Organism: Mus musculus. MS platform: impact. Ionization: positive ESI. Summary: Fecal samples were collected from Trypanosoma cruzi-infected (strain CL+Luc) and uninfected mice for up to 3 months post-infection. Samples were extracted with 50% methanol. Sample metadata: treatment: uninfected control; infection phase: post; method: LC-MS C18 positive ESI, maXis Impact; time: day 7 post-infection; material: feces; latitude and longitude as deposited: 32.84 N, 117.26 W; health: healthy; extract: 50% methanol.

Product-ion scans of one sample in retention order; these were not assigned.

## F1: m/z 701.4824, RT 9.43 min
mass/charge  intensity
87.0496  161
89.0649  108
99.0841  148
115.0793  157
117.0944  490
133.0892  298
157.1250  147
175.1351  324
177.1139  179
233.1794  223
371.2411  95
389.2466  108
418.2523  123
447.2879  184
505.3320  123
521.3262  125
535.3454  91
563.3773  160
579.3691  119
621.4152  108
623.3975  99
651.4240  120
698.1281  184
698.4551  999
698.7999  173
698.9526  612
699.4529  325
699.9579  142

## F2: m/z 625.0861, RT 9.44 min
mass/charge  intensity
99.0850  43
117.0943  83
133.0889  46
151.0876  49
175.1364  60
233.1777  31
313.2007  36
371.2425  36
377.2168  43
389.2512  128
403.2473  34
432.2707  47
435.2556  47
447.2954  111
448.2940  40
461.2917  45
461.7952  29
490.3148  38
493.3007  29
505.3347  88
506.3367  30
551.3384  45
563.3741  82
609.3856  50
621.4211  67
622.0324  54
622.4094  28
625.0837  999

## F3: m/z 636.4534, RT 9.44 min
mass/charge  intensity
87.0494  69
115.0781  75
117.0943  193
133.0881  61
157.1070  60
157.1258  75
175.1369  167
186.1270  83
233.1771  88
313.2022  83
331.2093  141
363.2011  57
371.2357  83
389.2516  299
421.2438  62
447.2905  222
448.2967  63
479.2836  64
503.3143  57
505.3358  152
563.3745  135
564.3799  70
595.3674  71
610.4120  72
621.4182  115
634.0791  877
634.4153  999
634.7488  618

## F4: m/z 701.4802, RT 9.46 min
mass/charge  intensity
89.0635  121
99.0849  226
115.0794  254
117.0947  625
133.0893  209
157.1075  138
157.1257  223
175.1360  380
177.1165  176
233.1766  254
389.2497  250
433.2690  123
437.2372  160
447.2933  355
505.3334  285
549.3593  136
553.3167  125
563.3732  295
611.3644  129
621.4226  239
669.3954  175
679.4585  210
697.7817  222
698.1227  383
698.4537  999
698.9567  557
699.4550  422
699.9695  134

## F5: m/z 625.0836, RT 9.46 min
mass/charge  intensity
115.0793  57
117.0936  98
133.0898  39
157.1077  55
157.1233  44
175.1361  80
233.1760  45
313.1988  44
371.2413  43
374.2310  44
377.2150  44
380.2470  40
389.2486  122
403.2512  55
432.2691  38
447.2917  138
448.2994  36
461.2928  54
490.3161  42
493.2997  36
505.3344  112
519.3335  38
551.3400  40
563.3776  62
609.3830  45
621.4160  62
622.0268  52
625.0834  999

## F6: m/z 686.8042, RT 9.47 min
mass/charge  intensity
87.0492  415
89.0641  396
99.0847  590
115.0800  350
117.0948  999
133.0894  641
157.1245  502
175.1357  778
177.1146  301
233.1770  392
377.2173  275
389.2509  348
417.2630  260
419.2557  326
435.2613  262
447.2911  367
505.3332  348
535.3456  368
563.3710  326
621.4148  344
637.4118  275
683.4465  776
683.7836  643
684.1147  389
684.4456  310
684.7192  253
684.9617  555
685.2080  828

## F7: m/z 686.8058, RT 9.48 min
mass/charge  intensity
87.0487  440
89.0644  435
99.0851  429
115.0791  361
117.0948  999
133.0889  445
157.1246  485
175.1358  671
177.1165  288
233.1766  379
313.1965  260
389.2472  334
390.2559  239
393.2060  237
447.2894  525
505.3348  491
509.2916  245
563.3721  320
593.3823  228
621.4168  301
651.4275  281
679.4572  346
683.4453  679
683.7836  621
684.1206  347
684.4496  286
684.9623  468
685.2145  763

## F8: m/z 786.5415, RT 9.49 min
mass/charge  intensity
99.0848  24
115.0786  27
117.0946  82
157.1065  41
157.1242  28
175.1362  63
186.1269  47
215.1469  26
233.1761  41
313.1998  24
331.2115  29
371.2385  17
389.2508  75
390.2543  17
447.2931  96
448.2983  23
505.3335  99
506.3367  25
563.3757  77
564.3831  27
621.4171  70
622.4230  21
679.4623  69
680.4625  26
737.5026  42
738.5082  22
764.5325  17
786.5408  999

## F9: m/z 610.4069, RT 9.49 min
mass/charge  intensity
81.0355  40
99.0845  31
115.0792  34
117.0943  116
133.0889  30
157.1055  44
157.1256  33
175.1367  61
313.2010  33
331.2109  32
371.2433  30
380.2462  34
389.2522  138
391.2341  68
409.2629  32
410.2539  44
439.2788  36
447.2935  132
448.2943  30
449.2803  31
468.3002  51
497.3230  44
505.3343  97
526.3430  33
563.3751  73
564.3815  35
565.3574  52
610.4073  999

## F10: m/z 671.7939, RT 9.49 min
mass/charge  intensity
89.0633  296
99.0842  489
115.0787  342
117.0946  999
133.0905  612
157.1242  531
175.1354  857
177.1156  347
233.1758  540
361.2221  277
389.2534  465
419.2608  360
424.2693  317
447.2900  644
505.3324  277
563.3796  326
579.3720  325
621.4120  342
623.3925  269
651.4306  352
665.4460  272
667.4222  292
668.4387  345
668.7744  897
669.1073  627
669.4361  962
669.7537  260
669.9351  536

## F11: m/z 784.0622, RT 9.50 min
mass/charge  intensity
99.0849  112
115.0788  81
117.0949  289
157.1071  118
157.1243  154
175.1354  317
186.1270  165
233.1776  196
244.1691  73
331.2106  87
389.2522  273
447.2939  334
448.2954  107
505.3331  297
506.3380  92
563.3771  317
564.3773  79
621.4191  267
622.4228  107
679.4586  227
680.4698  93
737.5010  217
738.5082  75
780.8488  817
781.1813  999
781.5161  693
781.8517  369
782.1859  140

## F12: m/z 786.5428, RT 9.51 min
mass/charge  intensity
99.0841  30
115.0795  19
117.0946  78
157.1079  40
157.1231  30
175.1358  72
186.1270  46
215.1468  19
233.1776  45
313.1994  26
331.2113  33
371.2426  23
389.2517  78
447.2935  97
448.2964  20
505.3343  94
506.3391  25
563.3763  80
564.3823  26
621.4185  68
622.4214  28
679.4602  56
680.4654  19
737.5004  47
738.5019  22
766.1722  16
766.5113  17
786.5414  999

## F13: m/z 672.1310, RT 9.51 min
mass/charge  intensity
89.0636  268
99.0840  354
115.0788  389
117.0950  999
133.0891  421
157.1266  371
175.1360  574
177.1177  347
233.1774  435
313.1964  228
349.1846  198
361.2173  229
389.2509  490
419.2624  193
447.2930  545
477.2993  198
505.3319  432
563.3739  445
621.4128  380
651.4362  214
665.4454  209
668.7751  520
669.1079  557
669.4403  567
669.7546  209
669.9352  387
670.0791  253
670.4271  203

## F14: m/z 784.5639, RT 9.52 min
mass/charge  intensity
99.0845  169
108.0900  108
115.0788  135
117.0949  540
157.1072  147
157.1247  176
175.1357  391
186.1277  240
215.1487  125
233.1760  276
313.1997  139
331.2118  130
389.2524  455
447.2928  509
448.2982  123
505.3347  530
506.3385  119
563.3764  460
621.4207  440
622.4240  125
679.4605  326
680.4622  150
737.5019  320
780.8489  618
781.1827  999
781.5168  740
781.8496  327
782.1884  177

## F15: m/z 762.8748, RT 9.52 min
mass/charge  intensity
87.0485  244
99.0849  385
108.0897  310
115.0796  426
117.0952  999
133.0889  263
157.1261  448
175.1350  901
186.1285  313
233.1763  468
380.2471  317
389.2527  450
409.2665  384
438.2890  436
447.2939  589
467.3095  449
467.8118  229
496.3309  493
496.8300  244
505.3337  497
525.3511  448
554.3707  284
563.3759  477
583.3944  255
621.4181  461
679.4604  457
737.5026  567
761.1679  305

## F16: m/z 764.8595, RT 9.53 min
mass/charge  intensity
99.0849  153
115.0788  126
117.0952  301
133.0897  115
157.1257  196
175.1353  313
186.1278  152
233.1765  131
380.2475  138
389.2517  163
409.2690  204
438.2892  278
438.7913  127
447.2946  238
467.3096  276
467.8121  167
496.3312  323
496.8332  152
505.3342  197
525.3502  194
525.8522  130
554.3718  153
563.3770  188
583.3935  124
621.4172  187
679.4586  194
737.5012  187
764.8633  999

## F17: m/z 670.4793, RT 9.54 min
mass/charge  intensity
81.0359  163
99.0844  252
115.0792  201
117.0950  839
133.0891  259
157.1240  220
175.1359  466
177.1144  239
186.1271  179
233.1779  302
313.1991  198
331.2113  187
349.1828  188
371.2387  172
389.2489  448
407.2265  192
409.2703  166
447.2925  444
448.2950  178
476.2959  182
505.3319  609
563.3720  373
581.3493  177
621.4129  416
639.3923  294
668.1028  753
668.4369  999
668.7712  749

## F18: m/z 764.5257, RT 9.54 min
mass/charge  intensity
99.0845  114
115.0794  112
117.0946  233
157.1251  111
175.1352  188
186.1272  121
233.1767  91
380.2458  86
389.2496  106
409.2677  185
409.7724  85
438.2883  182
438.7918  88
447.2933  203
467.3094  193
467.8128  85
496.3300  146
505.3333  123
525.3503  135
525.8536  85
554.3752  90
563.3746  125
621.4176  138
679.4607  143
737.5009  156
761.1630  113
761.4963  123
764.5275  999

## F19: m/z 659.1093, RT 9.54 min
mass/charge  intensity
87.0478  41
89.0642  49
99.0845  61
115.0792  41
117.0947  127
133.0889  69
157.1254  52
175.1357  90
177.1140  41
186.1269  33
233.1762  38
313.2000  46
331.2113  47
389.2508  63
419.2628  34
425.2655  39
447.2932  107
454.2844  38
477.2995  35
483.3034  38
505.3331  77
512.3295  47
521.3310  35
563.3741  71
595.3620  32
621.4199  71
653.4078  51
659.1067  999

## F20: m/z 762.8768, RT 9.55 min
mass/charge  intensity
87.0490  306
99.0842  354
115.0789  283
117.0949  978
157.1258  366
175.1354  789
186.1266  355
233.1763  441
380.2459  344
389.2520  527
409.2680  462
438.2885  638
438.7904  311
447.2928  613
467.3085  601
496.3306  540
496.8328  270
505.3334  661
525.3514  378
554.3710  362
563.3773  507
583.3934  273
621.4176  611
679.4575  571
737.1586  288
737.5012  738
760.8277  721
761.1635  999

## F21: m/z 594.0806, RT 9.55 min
mass/charge  intensity
87.0493  231
99.0855  248
115.0795  208
117.0961  507
175.1364  450
313.1992  256
331.2085  204
351.2201  236
371.2348  256
380.2486  298
389.2518  759
390.2520  268
405.2396  284
446.2851  489
447.2962  999
448.2939  253
463.2849  351
503.3214  221
505.3322  596
521.3261  238
562.3752  213
563.3788  413
564.3752  233
579.3665  213
591.3826  564
591.6332  567
591.8854  391
592.1309  238

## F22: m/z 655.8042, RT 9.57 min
mass/charge  intensity
87.0489  195
89.0630  184
99.0845  292
115.0793  191
117.0947  664
133.0894  309
157.1263  261
175.1357  603
233.1768  324
305.1604  203
313.2023  185
331.2078  243
363.2053  195
371.2418  219
389.2507  647
409.2684  198
447.2943  754
454.2818  229
479.2837  205
505.3375  608
512.3274  202
537.3228  219
563.3754  357
595.3655  354
621.4146  443
653.4246  999
653.7628  739
654.0965  662

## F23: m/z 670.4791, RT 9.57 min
mass/charge  intensity
99.0846  104
115.0788  89
117.0942  269
133.0898  135
157.1231  93
175.1345  256
177.1160  101
233.1769  94
313.2002  108
331.2048  98
349.1848  116
389.2480  302
418.2561  88
447.2923  385
465.2680  93
476.2976  92
505.3336  319
534.3432  96
563.3726  200
581.3502  92
621.4181  204
639.3932  117
644.4328  95
667.0718  86
667.4054  102
668.1037  883
668.4375  999
668.7745  668

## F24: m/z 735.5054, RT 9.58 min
mass/charge  intensity
87.0480  261
89.0634  190
99.0842  401
115.0789  276
117.0947  999
133.0895  351
144.0807  223
157.1255  337
175.1361  719
177.1154  320
233.1788  340
389.2436  187
393.2112  190
447.2839  257
461.2938  185
505.3291  238
563.3705  211
593.3962  198
623.4023  184
695.4560  189
709.4689  238
711.4480  198
731.8156  276
732.1504  561
732.4892  723
732.7454  339
732.8096  188
733.4846  207

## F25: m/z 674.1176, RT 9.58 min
mass/charge  intensity
99.0848  93
115.0796  83
117.0946  229
133.0896  112
144.0796  65
157.1257  81
175.1357  165
186.1263  87
233.1768  134
313.1981  70
331.2121  87
349.1835  95
371.2454  68
389.2480  213
407.2263  81
418.2570  79
438.2917  74
447.2893  300
448.2985  70
476.2972  91
505.3307  235
506.3335  81
563.3748  227
564.3763  74
621.4203  166
639.3972  104
674.1182  999

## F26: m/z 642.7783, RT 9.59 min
mass/charge  intensity
89.0637  292
99.0850  520
115.0794  363
117.0947  999
133.0877  504
157.1240  475
175.1354  802
233.1764  573
313.1992  384
331.2118  352
377.2166  336
389.2515  771
432.2736  391
433.2774  323
435.2572  393
447.2940  994
461.2905  406
493.2961  295
505.3322  899
549.3653  294
551.3431  425
563.3749  654
609.3828  491
621.4141  765
639.1664  313
639.4160  862
639.7580  522
640.4101  367

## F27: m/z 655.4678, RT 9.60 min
mass/charge  intensity
117.0945  415
133.0887  173
157.1264  138
175.1353  293
233.1761  213
305.1567  101
313.1987  118
331.2104  116
363.2003  139
389.2502  267
390.2546  109
396.2413  132
421.2407  140
425.2601  133
447.2937  376
454.2862  100
479.2856  102
483.3049  157
505.3337  244
512.3253  125
537.3237  101
541.3488  100
563.3747  268
595.3663  117
621.4184  232
652.4036  116
653.4264  999
653.7646  918

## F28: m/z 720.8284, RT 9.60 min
mass/charge  intensity
87.0495  381
89.0639  239
99.0841  437
108.0898  228
115.0791  441
117.0947  999
133.0889  727
157.1253  484
175.1356  730
177.1147  340
186.1270  306
233.1757  443
419.2601  224
447.2912  302
449.2727  234
461.2886  269
505.3322  319
535.3395  250
565.3541  252
621.4120  252
623.4000  244
651.4286  280
695.4536  218
717.1420  326
717.4736  617
717.8102  544
718.1438  374
718.4804  283

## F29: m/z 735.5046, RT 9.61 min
mass/charge  intensity
87.0490  280
99.0854  392
115.0792  326
117.0940  770
133.0883  496
157.1246  442
175.1362  650
177.1161  303
188.1056  197
233.1758  359
389.2516  284
393.2090  180
447.2935  250
505.3331  365
549.3538  187
563.3754  296
607.4042  185
621.4200  217
679.4581  212
713.4279  209
731.8109  994
732.1467  999
732.4813  759
732.7501  187
732.8178  350
732.9972  290
733.4861  317
733.7878  180

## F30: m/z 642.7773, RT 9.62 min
mass/charge  intensity
99.0847  328
117.0949  999
133.0894  464
151.0874  379
157.1257  366
175.1351  777
177.1158  264
313.1985  269
371.2398  362
377.2136  353
380.2461  289
389.2503  782
390.2556  290
403.2491  266
435.2590  442
447.2929  970
448.2964  298
461.2904  292
493.2983  386
505.3343  812
551.3412  289
563.3752  638
609.3760  433
621.4159  594
639.4181  782
639.7579  349
640.4145  345
640.9109  326

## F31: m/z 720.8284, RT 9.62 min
mass/charge  intensity
87.0489  566
89.0638  351
99.0835  567
115.0786  479
117.0942  999
133.0882  578
157.1255  515
175.1358  848
177.1154  337
233.1758  383
389.2469  389
391.2330  234
433.2722  268
447.2853  376
491.3132  276
505.3320  468
563.3752  339
609.3793  240
621.4160  278
651.4269  283
665.4407  223
667.4193  258
679.4623  341
695.4512  229
717.1345  706
717.4708  928
717.8055  673
718.1433  299

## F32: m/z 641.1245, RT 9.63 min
mass/charge  intensity
115.0795  174
117.0942  487
133.0894  201
157.1077  176
157.1246  184
175.1352  276
186.1271  145
233.1762  171
313.1991  192
377.2140  158
389.2509  436
403.2489  238
409.2674  155
432.2694  157
435.2538  177
447.2908  465
461.2893  178
490.3126  189
493.2978  164
505.3341  435
563.3759  345
609.3833  237
621.4162  300
638.7507  900
638.9156  178
639.0854  999
639.1649  193
639.4199  730

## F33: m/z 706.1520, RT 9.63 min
mass/charge  intensity
87.0485  354
89.0639  343
99.0854  370
115.0783  350
117.0944  999
133.0893  538
157.1250  256
175.1354  605
177.1145  260
233.1741  276
391.2340  222
417.2644  209
419.2637  242
439.2747  229
447.2846  330
477.2993  218
497.3189  201
507.3105  205
579.3702  327
621.4164  226
623.3951  213
653.4096  210
667.4245  216
695.4490  286
702.7990  583
703.1328  680
703.4617  374
703.7955  333

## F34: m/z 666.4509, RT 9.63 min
mass/charge  intensity
87.0494  439
115.0786  362
117.0947  685
133.0887  245
158.0788  216
175.1347  607
233.1752  364
371.2400  249
389.2487  511
391.1956  236
409.2676  222
447.2909  704
505.3366  473
563.3710  374
621.4163  429
623.3525  240
644.0946  753
644.4319  713
644.7592  433
645.0975  208
662.9426  637
663.0888  341
663.1927  498
663.4415  999
663.6925  425
663.7646  306
664.4371  212
664.9272  200

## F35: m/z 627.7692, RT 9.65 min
mass/charge  intensity
87.0490  264
99.0830  237
115.0793  295
117.0950  960
133.0887  241
157.1254  241
175.1360  625
177.1157  244
233.1777  288
313.1990  289
331.2069  312
333.1891  257
389.2521  999
391.2317  359
409.2665  247
447.2932  970
449.2743  414
468.3000  315
497.3196  286
505.3326  773
507.3163  284
563.3769  570
565.3537  326
621.4187  487
623.3967  372
624.4067  455
624.7483  340
625.0859  289

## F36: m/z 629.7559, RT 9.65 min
mass/charge  intensity
115.0792  31
117.0946  72
175.1359  63
313.1974  34
331.2134  32
371.2427  38
380.2451  36
381.2389  40
389.2511  91
391.2301  41
410.2557  37
439.2801  41
447.2926  105
448.2964  39
449.2700  38
468.3000  38
497.3209  35
505.3333  76
507.3101  32
526.3409  36
563.3781  70
621.4189  57
623.4050  37
626.6733  52
626.9191  32
627.9048  52
628.1566  58
629.7557  999

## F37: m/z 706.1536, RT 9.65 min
mass/charge  intensity
87.0480  302
99.0849  472
115.0787  499
117.0945  999
133.0882  499
157.1247  454
175.1363  712
177.1157  200
233.1767  361
389.2500  434
391.2291  185
393.2091  250
419.2665  325
447.2888  477
477.3089  192
491.3189  199
505.3326  384
563.3741  462
621.4124  263
651.4300  181
667.4266  216
679.4567  254
695.4598  209
702.4629  381
702.7956  637
703.1295  574
703.4655  353
703.8013  221

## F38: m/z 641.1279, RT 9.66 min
mass/charge  intensity
87.0482  49
115.0790  46
117.0943  155
133.0902  52
157.1253  68
175.1360  74
186.1252  50
233.1762  54
313.2019  61
331.2117  49
371.2429  60
377.2140  60
389.2503  112
403.2466  58
432.2731  47
435.2557  48
447.2913  178
461.2911  61
490.3165  51
505.3319  139
551.3395  65
563.3763  85
609.3776  64
621.4190  101
638.7530  873
638.9290  48
639.0866  999
639.4196  656

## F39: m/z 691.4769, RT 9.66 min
mass/charge  intensity
87.0485  350
89.0647  251
99.0845  447
115.0779  312
117.0947  666
133.0888  312
157.1251  406
175.1360  641
177.1137  327
233.1775  348
389.2541  276
419.2598  293
449.2733  295
463.2874  277
505.3326  337
551.3419  242
563.3712  239
593.3857  302
621.4209  259
637.4140  261
651.4267  290
679.4600  243
681.4437  335
688.1221  577
688.4587  999
688.7881  511
689.4508  253
691.4687  376

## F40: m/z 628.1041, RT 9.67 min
mass/charge  intensity
87.0483  277
89.0644  240
99.0842  264
115.0795  291
117.0946  844
175.1364  605
233.1747  291
313.2021  394
331.2096  296
333.1884  360
371.2397  337
389.2523  969
391.2305  391
409.2725  277
447.2925  999
448.2913  245
449.2715  318
468.3010  314
497.3173  254
505.3338  671
507.3145  407
563.3760  595
565.3572  397
621.4199  557
623.3972  480
624.4072  338
624.7478  563
625.0823  342

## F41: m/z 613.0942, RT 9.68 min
mass/charge  intensity
89.0639  206
99.0845  280
117.0952  694
133.0895  260
157.1069  243
157.1257  287
175.1354  379
233.1771  303
313.2025  300
331.2103  330
347.2011  251
380.2466  236
388.2492  196
389.2509  800
405.2462  342
417.2640  279
446.2862  351
447.2946  999
448.3006  238
463.2904  412
475.3068  270
505.3326  676
521.3309  236
563.3749  541
579.3726  313
610.0735  210
611.3878  292

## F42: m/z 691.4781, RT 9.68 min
mass/charge  intensity
87.0488  263
89.0652  167
99.0847  286
115.0795  327
117.0951  999
133.0890  261
157.1247  361
175.1364  348
177.1145  213
233.1756  243
389.2509  253
447.2870  379
477.3053  207
491.3212  219
505.3311  229
534.3367  169
563.3685  266
621.4126  320
637.4142  182
651.4290  214
667.4211  174
679.4615  220
681.4371  172
688.1250  390
688.4567  463
688.7925  309
689.4434  234
691.4692  199

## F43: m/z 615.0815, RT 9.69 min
mass/charge  intensity
99.0842  24
115.0795  32
117.0951  69
133.0893  25
157.1248  39
175.1369  70
233.1761  42
313.2008  36
331.2110  43
347.2017  28
359.2238  25
388.2445  34
389.2506  102
405.2461  37
409.2679  27
417.2663  27
446.2864  37
447.2937  110
448.3011  36
463.2892  38
475.3057  42
503.3169  30
504.3328  30
505.3369  81
521.3303  37
563.3795  63
579.3708  41
615.0807  999

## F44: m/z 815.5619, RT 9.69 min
mass/charge  intensity
99.0851  29
117.0948  73
157.1079  34
157.1242  36
175.1362  59
186.1275  52
215.1499  27
233.1777  35
313.2023  23
331.2126  26
389.2515  75
447.2932  84
448.2982  22
505.3355  97
563.3772  82
564.3794  28
621.4205  83
622.4224  27
679.4611  67
680.4655  23
737.5025  53
795.5419  38
796.5493  23
812.8945  79
813.2272  108
813.5625  77
813.8965  57
815.5620  999

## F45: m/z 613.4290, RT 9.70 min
mass/charge  intensity
89.0645  240
117.0941  626
157.1245  330
175.1354  479
233.1774  262
313.1985  349
331.2132  290
371.2402  241
380.2492  231
389.2512  909
390.2564  281
405.2472  456
409.2647  251
417.2646  327
445.2802  210
446.2836  349
447.2947  999
448.2982  373
463.2911  362
475.3065  281
504.3265  293
505.3348  719
521.3286  386
563.3763  602
579.3737  426
611.3921  307
611.8956  245

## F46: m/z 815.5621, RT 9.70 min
mass/charge  intensity
99.0852  28
117.0947  73
157.1068  38
157.1247  29
175.1357  62
186.1269  40
215.1482  26
233.1772  40
331.2118  28
389.2522  65
447.2932  89
505.3347  84
506.3403  25
563.3772  86
564.3799  25
621.4191  70
622.4244  37
679.4597  67
680.4615  25
737.5026  59
738.5063  28
795.5439  45
796.5460  23
812.8907  87
813.2285  132
813.5628  88
813.8974  47
815.5635  999

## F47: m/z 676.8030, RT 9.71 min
mass/charge  intensity
89.0636  290
99.0850  470
115.0784  384
117.0947  791
133.0893  503
157.1266  398
175.1365  669
177.1160  230
233.1770  427
313.1994  238
389.2515  439
391.2322  215
409.2664  210
447.2929  532
449.2706  260
463.2872  247
505.3351  472
563.3800  309
621.4156  310
623.3994  222
651.4291  229
673.4504  503
673.7844  873
673.9564  621
674.1181  384
674.2058  999
674.4544  834
674.7092  525

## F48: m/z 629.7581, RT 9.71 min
mass/charge  intensity
117.0953  110
157.1050  49
157.1266  43
175.1377  63
177.1167  41
233.1766  42
313.2021  56
331.2106  51
351.2292  44
371.2421  39
389.2530  136
391.2323  45
410.2604  44
439.2835  54
447.2913  132
448.2963  40
468.2974  70
505.3332  110
563.3793  100
621.4155  81
623.3994  44
626.4240  52
626.6719  81
626.9186  62
627.1749  42
627.9097  49
628.1600  54
629.7570  999

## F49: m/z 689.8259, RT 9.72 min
mass/charge  intensity
99.0849  152
115.0790  189
117.0953  490
133.0890  224
157.1247  177
175.1362  371
177.1143  150
233.1761  222
313.2001  128
331.2091  136
349.1860  191
371.2421  135
389.2505  331
407.2290  146
418.2543  132
447.2914  498
476.3000  155
505.3323  397
534.3395  189
563.3712  266
581.3514  194
621.4173  311
639.3936  199
679.4600  289
680.4644  120
687.4517  760
687.7868  999
688.1227  719

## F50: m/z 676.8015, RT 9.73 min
mass/charge  intensity
87.0484  340
99.0844  572
115.0787  292
117.0949  888
133.0884  652
157.1254  448
175.1360  775
233.1773  464
313.2006  314
363.2025  296
389.2517  658
421.2427  291
433.2771  285
447.2948  764
483.3067  335
491.3175  304
505.3334  731
537.3270  328
563.3752  577
595.3665  303
621.4155  667
653.4078  433
673.4477  624
673.7832  554
673.9530  661
674.2035  975
674.4554  999
674.7061  519

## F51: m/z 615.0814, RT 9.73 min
mass/charge  intensity
115.0788  28
117.0947  73
133.0885  46
157.1254  39
175.1363  41
186.1251  30
233.1777  40
331.2089  32
351.2272  51
371.2444  45
380.2481  38
388.2456  45
389.2509  113
405.2451  55
417.2632  34
445.2766  30
446.2886  44
447.2937  119
448.2945  30
463.2890  55
467.3059  34
475.3104  58
504.3300  37
505.3345  76
506.3382  33
563.3704  66
579.3696  47
615.0803  999
